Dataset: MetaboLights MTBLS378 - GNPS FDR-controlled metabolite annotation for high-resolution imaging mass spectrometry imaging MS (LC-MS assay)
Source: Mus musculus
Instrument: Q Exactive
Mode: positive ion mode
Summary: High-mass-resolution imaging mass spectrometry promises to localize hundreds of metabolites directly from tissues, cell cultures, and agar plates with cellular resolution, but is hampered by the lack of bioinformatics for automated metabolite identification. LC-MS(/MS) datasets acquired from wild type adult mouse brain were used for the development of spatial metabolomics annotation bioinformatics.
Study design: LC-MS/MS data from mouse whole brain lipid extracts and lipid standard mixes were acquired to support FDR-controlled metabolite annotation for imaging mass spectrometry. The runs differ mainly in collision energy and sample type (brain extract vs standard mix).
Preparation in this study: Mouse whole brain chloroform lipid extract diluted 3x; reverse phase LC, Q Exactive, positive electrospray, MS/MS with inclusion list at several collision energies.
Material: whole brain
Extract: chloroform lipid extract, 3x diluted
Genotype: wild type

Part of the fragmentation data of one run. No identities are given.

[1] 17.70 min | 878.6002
mass/charge  I
149.0455     22
167.0557     21
184.0733     404
239.0950     21
245.2266     26
262.2527     369
264.2687     25
356.3530     76
588.5721     165
600.5718     999
602.5886     122
618.5818     566
780.6364     490

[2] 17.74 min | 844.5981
mass/charge  I
184.0734     999
185.0766     55
264.2685     799
264.2962     27
282.2796     46
584.5776     329
586.5916     50
602.5878     143
627.5336     27
655.5672     63
659.5997     140
701.5488     23
703.5574     491
764.6409     722

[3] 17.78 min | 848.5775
mass/charge  I
81.0705      24
88.0399      318
95.0863      25
116.0709     999
184.0734     372
307.3001     67
366.3366     205
385.2732     113
635.5394     61

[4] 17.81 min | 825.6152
mass/charge  I
88.0400      140
116.0709     516
117.0747     60
184.0733     999
185.0769     308
186.0777     180
262.2535     49
338.3056     57
339.3089     46
385.2756     61
386.2772     60
627.5921     121
645.6033     104
825.6161     74

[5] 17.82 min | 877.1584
mass/charge  I
73.0476      209
91.0579      575
149.0449     424
167.0555     792
221.0843     263
239.0949     644
299.0618     305
460.9513     342
475.0038     211
549.0231     185
594.9374     999
608.9907     469
612.9483     163
683.0075     484

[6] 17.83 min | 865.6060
mass/charge  I
81.0706      24
88.0399      189
95.0861      27
109.1015     22
116.0709     822
265.2503     24
307.2995     52
366.3368     74
385.2741     42
605.5502     999
635.5400     74
680.5699     40

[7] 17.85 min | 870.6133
mass/charge  I
116.0714     67
184.0736     439
233.8436     22
236.0283     207
262.2531     823
264.2691     346
377.1763     20
488.1562     22
562.2900     22
598.5890     33
610.5922     436
612.6062     29
628.6058     224
790.6573     999

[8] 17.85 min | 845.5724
mass/charge  I
184.0734     999
185.0766     58
203.1792     37
239.0956     33
286.7167     28
370.1177     29
442.3108     30
594.9377     40
656.5687     344
660.5911     108
703.5519     54
704.5603     419
722.1376     39
765.6404     51

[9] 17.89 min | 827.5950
mass/charge  I
116.0713     210
128.8815     63
184.0736     999
185.0770     82
341.3070     62
382.1700     310
383.1680     186
442.6840     59
614.5573     321
642.5540     288
647.6152     70
655.5620     344
721.9802     73
809.6732     93

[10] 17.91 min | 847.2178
mass/charge  I
85.0766      162
184.0733     999
223.0627     255
297.0832     124
299.0614     154
300.0607     60
355.0699     680
356.0703     483
359.0281     98
360.0282     61
371.1010     266
372.1006     202
429.0870     114
430.0895     119

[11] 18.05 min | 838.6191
mass/charge  I
184.0734     999
185.0770     255
186.0777     137
652.5377     30
653.5462     375
838.6227     81

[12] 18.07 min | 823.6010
mass/charge  I
114.9710     51
170.0576     76
184.0734     999
185.0771     105
246.2395     58
319.3727     67
429.7105     52
654.5414     110

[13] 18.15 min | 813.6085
mass/charge  I
184.0735     999
185.0770     327
186.0778     224
187.0811     26
813.6106     89

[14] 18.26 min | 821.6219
mass/charge  I
184.0734     999
185.0770     112
678.5526     40
679.5563     47
680.5610     244
821.6332     65

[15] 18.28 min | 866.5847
mass/charge  I
184.0736     202
185.0766     29
341.3053     111
428.3137     53
681.5818     999
722.0198     20

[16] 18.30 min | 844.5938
mass/charge  I
116.0713     67
184.0734     999
341.3056     76
342.3088     22
343.3117     42
565.5565     49
567.5621     56
631.5654     116
657.5788     69
658.5789     58
659.5887     352
703.5652     224
786.5994     83

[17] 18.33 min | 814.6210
mass/charge  I
184.0735     999
185.0769     243
186.0777     113
629.5483     37
673.5168     22
814.6322     78

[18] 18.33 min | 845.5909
mass/charge  I
81.0702      21
116.0710     30
128.1181     42
184.0733     999
185.0771     122
381.0501     21
401.1208     22
495.6521     23
602.5841     41
658.5858     30
660.5925     204
703.5640     25
704.5702     615
787.6021     40

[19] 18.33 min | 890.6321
mass/charge  I
184.0734     472
185.0773     44
264.2686     847
282.2795     51
600.6036     40
612.6086     404
614.6226     47
628.5992     32
630.6185     662
705.5803     151
760.5883     98
792.6716     999

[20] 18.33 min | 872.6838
mass/charge  I
145.1336     27
184.0735     999
264.2690     215
369.9156     28
370.7832     22
389.3087     35
559.0251     21
612.6036     65
627.5353     26
630.6218     33
655.5605     23
687.6285     32
786.6003     202
792.6661     188

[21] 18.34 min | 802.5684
mass/charge  I
95.0863      52
121.1013     122
184.0732     999
264.2697     69
305.2867     49
378.2145     38
389.3061     66
390.2756     361
413.3048     990
415.3191     50
604.5923     177
622.5964     73
703.2668     38
784.6430     52

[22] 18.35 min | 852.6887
mass/charge  I
116.0708     204
184.0733     723
185.0773     85
264.2689     114
290.2846     204
355.0712     63
385.2744     550
468.3214     117
592.6015     119
610.6128     250
642.6163     210
654.6167     999
672.6281     480
834.6755     212

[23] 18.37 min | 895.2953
mass/charge  I
265.2711     223
299.0596     305
355.0703     999
356.0706     862
357.0676     721
358.0676     381
360.0281     200
371.1013     260
372.1020     234
373.1026     223
429.0916     204
430.0905     261
431.0875     301
432.0877     248

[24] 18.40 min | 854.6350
mass/charge  I
70.0662      37
81.0169      25
87.0923      999
92.0383      22
95.0862      29
184.0734     277
237.1321     33
432.4667     34
612.1691     30
669.5790     158
722.0742     40

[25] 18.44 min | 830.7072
mass/charge  I
87.0923      31
184.0735     999
185.0770     46
227.1287     162
264.2674     25
342.2966     26
399.2369     49
425.6569     25
483.3660     125
632.6372     269
645.4905     31
645.5831     498
650.6434     422
668.6532     28

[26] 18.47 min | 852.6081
mass/charge  I
88.0399      261
116.0709     999
121.1014     23
145.1915     26
184.0734     635
185.0773     54
264.2681     33
307.3000     47
366.3366     175
385.2736     35
389.3043     107
411.1246     24
432.9740     24
639.5723     86

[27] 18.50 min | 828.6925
mass/charge  I
169.0757     104
169.1455     21
184.0734     999
227.1283     48
285.2419     22
313.2751     84
314.2767     62
355.0690     24
395.3512     42
396.3549     63
484.3757     22
634.5834     113
646.5870     249
651.6435     107

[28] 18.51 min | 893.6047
mass/charge  I
184.0737     30
264.2685     94
265.2719     75
266.2743     25
341.3060     28
355.0707     27
613.6091     65
615.6168     39
631.6227     70
633.5809     999
708.5974     30
793.6785     120
795.6819     120

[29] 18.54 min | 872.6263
mass/charge  I
116.0707     23
184.0733     999
210.1636     21
262.2527     221
264.2682     310
577.3544     22
597.4322     22
612.6081     214
630.6152     130
675.0172     24
685.6054     29
687.6259     161
731.5870     223
792.6711     543

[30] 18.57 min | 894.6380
mass/charge  I
167.0557     38
184.0732     156
239.0940     84
264.2683     325
299.0613     36
355.0696     120
370.3707     44
604.5986     107
616.6030     999
618.6176     97
634.5991     783
652.6503     39
709.6119     259
796.6685     519

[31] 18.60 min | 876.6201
mass/charge  I
184.0735     999
264.2689     357
282.2798     25
370.3674     38
604.5998     109
616.6028     583
618.6195     35
634.6127     181
722.8160     23
746.6089     291
796.6697     264

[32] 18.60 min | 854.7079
mass/charge  I
69.0708      24
71.0864      34
85.1018      59
88.0400      46
116.0711     137
122.1500     27
184.0734     999
406.8855     26
641.5872     316
669.5860     251
674.6459     466
692.6572     235
722.1075     57

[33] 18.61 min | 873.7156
mass/charge  I
184.0735     999
185.0769     51
262.2538     45
263.2564     66
271.1670     31
278.8354     32
613.6055     48
662.3385     36
688.6260     54
722.1633     50
746.6036     287
775.7219     33
793.6694     178

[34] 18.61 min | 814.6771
mass/charge  I
184.0735     999
185.0770     230
186.0779     85
264.2686     130
604.6023     36
616.6029     189
629.5501     25
634.6139     110
796.6662     31

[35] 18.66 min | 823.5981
mass/charge  I
117.0553     57
184.0734     999
185.0769     134
406.3024     32
625.5740     36
634.5816     32
654.5511     43
682.5749     128

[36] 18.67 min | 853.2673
mass/charge  I
184.0731     688
355.0703     559
356.0714     557
357.0677     999
358.0690     751
359.0664     388
361.0276     355
371.1010     246
372.1039     296
373.0991     580
374.0989     468
431.0864     428
432.0877     322
433.0860     263

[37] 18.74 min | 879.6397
mass/charge  I
184.0735     322
264.2687     637
265.2721     348
292.3111     22
469.8063     24
589.6079     26
600.6061     53
601.6110     409
603.6224     43
618.6117     103
619.6204     588
700.9917     29
773.2770     27
781.6751     999

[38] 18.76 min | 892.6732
mass/charge  I
184.0734     999
185.0774     80
632.6301     170
650.6445     140
707.5965     211
762.6007     347
794.6780     22
892.6624     20

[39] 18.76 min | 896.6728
mass/charge  I
69.8836      30
75.9461      31
184.0734     561
208.2310     33
313.2734     999
341.3039     72
506.3539     34
537.4429     42
537.5237     894
627.5317     47
711.6163     78
838.6295     70

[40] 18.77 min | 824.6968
mass/charge  I
60.0453      68
184.0733     999
185.0768     99
263.2359     22
264.2694     28
265.2718     28
280.2651     63
281.2675     48
408.3826     142
409.3864     158
629.6098     70
647.6210     56
809.6825     57

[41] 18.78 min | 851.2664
mass/charge  I
184.0735     999
185.0778     140
355.0708     165
356.0717     199
357.0688     88
358.0673     76
371.1019     156
372.1039     68
373.0998     73
430.0924     56
431.0863     60
432.0954     56
722.8498     55
764.6133     67

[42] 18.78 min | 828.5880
mass/charge  I
116.0715     51
184.0736     548
185.0773     60
264.2702     42
385.2738     999
409.3855     52
439.3772     61
444.3260     302
597.2844     41
630.6223     96
648.6292     727
666.6392     340
687.5695     43
722.1046     53

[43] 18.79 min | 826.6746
mass/charge  I
60.0452      87
162.9563     28
184.0734     999
264.2689     147
265.2721     44
280.2636     111
339.2893     24
365.3047     27
408.3834     255
628.6082     82
629.5496     49
646.6160     180
767.4926     46
808.6790     84

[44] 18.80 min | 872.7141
mass/charge  I
68.9722      52
70.9653      52
184.0733     999
309.2781     266
414.9561     72
429.0905     84
687.6269     132
722.0696     95
730.5387     81
741.4622     60

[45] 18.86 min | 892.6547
mass/charge  I
93.0615      37
93.8873      38
144.0349     43
184.0735     999
193.7778     54
238.2475     46
632.6336     626
633.2377     56
650.6445     540
707.5911     185
722.2195     81
762.6052     410

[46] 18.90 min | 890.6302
mass/charge  I
184.0734     885
247.2424     29
264.2689     572
282.2797     63
384.3824     67
492.4861     21
618.6197     158
630.6187     999
632.6350     128
648.6295     295
705.5793     68
788.6109     96
810.6825     448

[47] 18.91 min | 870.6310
mass/charge  I
82.9394      25
95.9519      29
166.8943     27
184.0743     189
287.2450     33
313.2720     30
369.3362     912
425.8235     32
593.5881     847
678.5987     35
685.6118     999
721.9211     61

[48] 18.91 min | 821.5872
mass/charge  I
184.0734     402
185.0768     46
635.5938     24
636.5914     117
679.5717     50
680.5695     999

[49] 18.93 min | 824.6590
mass/charge  I
184.0734     699
185.0770     133
262.2531     222
264.2688     185
600.5728     86
614.5862     98
626.5870     471
628.6016     61
644.5975     279
681.5837     57
682.5852     108
683.5884     999
806.6466     96
824.6611     65

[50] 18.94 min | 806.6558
mass/charge  I
83.0863      39
184.0734     999
262.2529     367
264.2686     207
415.3225     53
416.3236     118
417.3268     55
600.5708     36
614.5874     86
626.5873     526
628.6047     76
644.5993     108
665.5858     188
806.6487     50

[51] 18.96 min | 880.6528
mass/charge  I
94.1177      45
184.0735     331
195.7860     42
237.0791     231
238.0802     44
284.2925     64
322.9067     49
385.2723     56
389.9955     50
430.1743     43
620.6331     875
638.6434     999
655.5676     57
695.5084     143

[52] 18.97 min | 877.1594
mass/charge  I
91.0578      315
149.0450     265
167.0557     419
184.0736     999
185.0769     102
221.0845     84
239.0955     315
299.0620     106
460.9529     77
534.9691     193
594.9364     328
668.9551     367
683.0048     98
790.6230     185

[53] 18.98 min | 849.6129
mass/charge  I
184.0735     999
185.0767     135
708.5940     83

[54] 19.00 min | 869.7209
mass/charge  I
184.0734     311
185.0774     61
262.2533     122
264.2683     150
614.5889     133
626.5867     999
627.5905     53
628.6020     84
644.5981     810
644.7051     26
645.5950     24
684.4905     22
684.6009     430
806.6506     586

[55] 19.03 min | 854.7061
mass/charge  I
110.1010     57
161.1337     42
184.0736     999
290.2847     382
338.6528     48
644.6356     86
656.6362     736
658.6425     64
669.5829     97
674.6460     419
836.6946     90

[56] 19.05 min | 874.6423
mass/charge  I
128.1185     29
184.0734     872
264.2686     999
282.2799     31
614.6233     354
616.6367     51
632.6334     193
689.6404     36
733.5986     36
788.6190     158
794.6873     844

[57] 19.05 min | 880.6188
mass/charge  I
95.0863      49
116.0709     49
166.9237     43
184.0736     581
207.9985     66
226.2396     42
385.2733     999
496.3552     214
620.6334     314
627.5356     56
638.6458     468
675.2879     44
695.5045     212
762.5944     102

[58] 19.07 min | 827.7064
mass/charge  I
184.0735     416
264.2686     614
265.2723     450
584.5764     158
602.5873     387
617.5964     156
627.5911     441
628.5939     390
629.5979     999
645.6021     220
646.6057     222
647.6076     571
764.6395     357
809.6605     331

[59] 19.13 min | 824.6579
mass/charge  I
184.0734     999
185.0772     253
186.0777     142
264.2682     239
265.2715     54
280.2635     55
408.3834     47
584.5765     137
602.5864     342
628.5916     48
629.5988     140
647.6119     117
686.6182     100
764.6414     237

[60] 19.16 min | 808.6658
mass/charge  I
184.0734     999
262.2528     175
263.2562     163
264.2666     89
265.2719     46
611.5952     25
612.5990     86
628.6022     21
629.6061     47
630.6095     175
669.5819     42
792.6619     123

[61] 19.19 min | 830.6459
mass/charge  I
184.0734     999
650.6447     43
651.6478     302
668.6533     27
669.6584     173

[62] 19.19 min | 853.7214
mass/charge  I
184.0735     999
185.0769     125
262.2529     232
264.2686     127
598.5888     25
610.5934     190
611.5944     23
628.6030     485
629.6050     45
790.6561     412
791.6623     44

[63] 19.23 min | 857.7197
mass/charge  I
116.0710     81
184.0734     230
264.2685     253
361.2733     175
362.2772     175
497.3589     70
602.5863     154
614.5874     999
615.5920     89
616.6053     110
632.5979     872
677.6649     410
695.6729     213
794.6505     552

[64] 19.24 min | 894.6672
mass/charge  I
87.0923      80
184.0733     460
185.0773     39
284.2953     93
302.3048     56
368.3895     27
591.5750     68
616.6367     28
634.6498     919
652.6607     999
709.6108     43
796.6981     36

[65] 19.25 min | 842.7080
mass/charge  I
184.0735     999
185.0770     210
186.0779     75
264.2688     165
398.3988     26
632.6340     56
644.6343     297
646.6499     31
657.5770     106
662.6453     171
824.6980     63

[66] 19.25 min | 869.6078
mass/charge  I
184.0735     999
185.0770     260
186.0776     163
684.6012     202

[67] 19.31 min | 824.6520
mass/charge  I
184.0735     222
185.0772     38
264.2686     49
282.2791     31
382.3680     25
426.3946     26
628.6029     120
646.6140     999
664.6246     437
808.6661     21

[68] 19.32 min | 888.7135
mass/charge  I
86.0969      316
104.1075     940
146.9823     40
184.0735     999
225.0447     43
239.0955     55
299.0616     130
313.2747     45
355.0691     143
367.3178     39
429.0907     59
605.5464     57
705.5812     154
829.5818     266

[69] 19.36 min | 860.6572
mass/charge  I
76.0766      143
167.0563     27
184.0735     539
239.0968     19
299.0632     17
460.9559     16
534.9706     19
641.1041     17
668.9564     54
675.6224     170
719.5973     355
722.0384     24
774.6359     24
860.6589     999

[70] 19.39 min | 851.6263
mass/charge  I
184.0734     999
185.0769     130
356.0722     26
851.6207     313

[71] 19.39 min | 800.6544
mass/charge  I
184.0735     999
185.0776     34
620.5980     196
638.6078     112
800.6555     48

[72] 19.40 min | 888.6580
mass/charge  I
85.0769      152
86.0972      188
104.1075     389
184.0733     999
264.2686     685
623.6169     154
628.5438     57
628.6388     240
632.6043     52
646.6515     182
705.5789     267
808.7035     750
829.5688     202
888.6566     301

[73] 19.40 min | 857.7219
mass/charge  I
184.0735     979
185.0766     144
186.0786     96
262.2532     312
370.3704     55
385.2740     80
386.2761     68
602.5875     159
614.5872     999
615.5860     72
616.6057     85
632.5975     801
633.5999     74
794.6506     569

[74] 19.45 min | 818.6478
mass/charge  I
184.0734     365
185.0769     44
186.0774     16
633.5820     616
638.6073     31
656.6229     17
818.6492     999

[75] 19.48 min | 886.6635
mass/charge  I
85.0766      270
131.0817     61
184.0733     999
367.3204     140
390.2766     52
466.9049     33

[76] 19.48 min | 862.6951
mass/charge  I
77.9129      37
85.0769      41
184.0733     999
185.0772     68
234.1128     42
280.2639     42
509.2635     47
552.3400     45
646.6144     72
664.6235     883
677.5435     48
682.6339     622
700.6462     657

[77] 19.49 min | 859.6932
mass/charge  I
67.9211      26
70.9687      23
83.0750      24
130.1601     35
184.0735     999
185.0775     52
328.3194     33
339.2893     47
367.3208     272
390.2787     48
674.6169     471
722.7787     56
859.6897     41

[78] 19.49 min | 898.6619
mass/charge  I
103.0873     97
184.0735     466
212.0642     62
229.0719     57
397.3674     999
621.6198     881
628.5995     97
713.6387     508
722.0580     74
892.9196     65

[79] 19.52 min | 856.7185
mass/charge  I
184.0734     999
185.0771     128
186.0783     31
264.2682     272
282.2787     28
292.3007     184
384.3849     24
385.2737     39
646.6499     144
658.5407     33
658.6490     783
660.6606     38
676.6602     414
838.7073     95

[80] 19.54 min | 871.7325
mass/charge  I
184.0736     96
247.2433     28
264.2685     279
282.2796     29
382.3683     41
616.6039     142
628.6030     999
629.6072     88
630.6177     95
646.6134     850
647.6174     71
686.6114     23
808.6661     565
809.6740     47

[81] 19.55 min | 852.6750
mass/charge  I
184.0734     999
185.0767     115
252.2696     41
264.2685     776
282.2787     46
382.3678     71
470.3283     47
616.6038     138
628.6027     929
629.6072     120
630.6180     124
646.6130     202
834.6635     228
852.6667     175

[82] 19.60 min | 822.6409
mass/charge  I
184.0735     102
185.0766     16
186.0786     14
262.2531     122
264.2686     207
276.2681     17
280.2626     8
282.2803     15
612.6086     17
624.6080     91
626.6238     14
642.6184     172
804.6714     100
822.6434     999

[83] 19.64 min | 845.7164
mass/charge  I
184.0734     999
185.0769     298
186.0778     196
187.0812     22
264.2685     68
590.5870     27
602.5870     222
603.5902     23
604.6018     25
620.5977     190
782.6505     126

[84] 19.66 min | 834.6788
mass/charge  I
184.0733     701
247.2406     32
252.2682     33
262.2527     124
264.2684     445
273.2566     31
278.2843     32
282.2788     53
290.2840     312
628.6028     47
642.6182     142
654.6190     999
656.6344     149
672.6301     247

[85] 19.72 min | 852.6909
mass/charge  I
184.0735     643
262.2531     145
264.2687     254
273.2575     63
290.2843     267
292.2992     49
308.2946     39
628.6047     57
642.6180     173
654.6187     999
656.6335     102
672.6296     530
834.6824     187
852.6793     56

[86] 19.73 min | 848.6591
mass/charge  I
184.0735     999
423.3832     30
709.6130     135

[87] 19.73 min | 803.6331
mass/charge  I
184.0735     999
185.0771     130
264.2685     89
265.2722     121
603.5914     113
604.5955     112
605.5980     258
622.6049     77
623.6095     181
660.5999     152
661.6047     101
662.6074     767
785.6619     78
803.6379     70

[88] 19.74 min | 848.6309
mass/charge  I
104.1078     40
184.0735     703
185.0774     51
355.0729     38
661.6145     89
662.6204     148
663.6204     999
668.6487     50
707.6216     142
722.3729     32

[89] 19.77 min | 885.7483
mass/charge  I
75.0674      25
184.0740     52
264.2684     544
282.2802     28
600.6130     35
604.9101     28
612.6083     375
614.6196     42
624.3755     26
630.6182     964
631.6271     32
700.5350     123
732.4452     25
792.6724     999

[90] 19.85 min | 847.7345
mass/charge  I
184.0733     237
185.0766     25
356.3526     23
604.6037     25
622.6132     644
623.6173     50
640.6238     999
641.6278     76
661.6108     40
662.6163     387

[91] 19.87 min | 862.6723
mass/charge  I
60.0564      21
60.0816      52
184.0734     104
237.0793     210
264.2696     12
311.0991     16
623.6169     21
638.6252     6
640.6229     7
641.6276     38
676.6375     16
677.6390     96
844.6859     7
862.6744     999
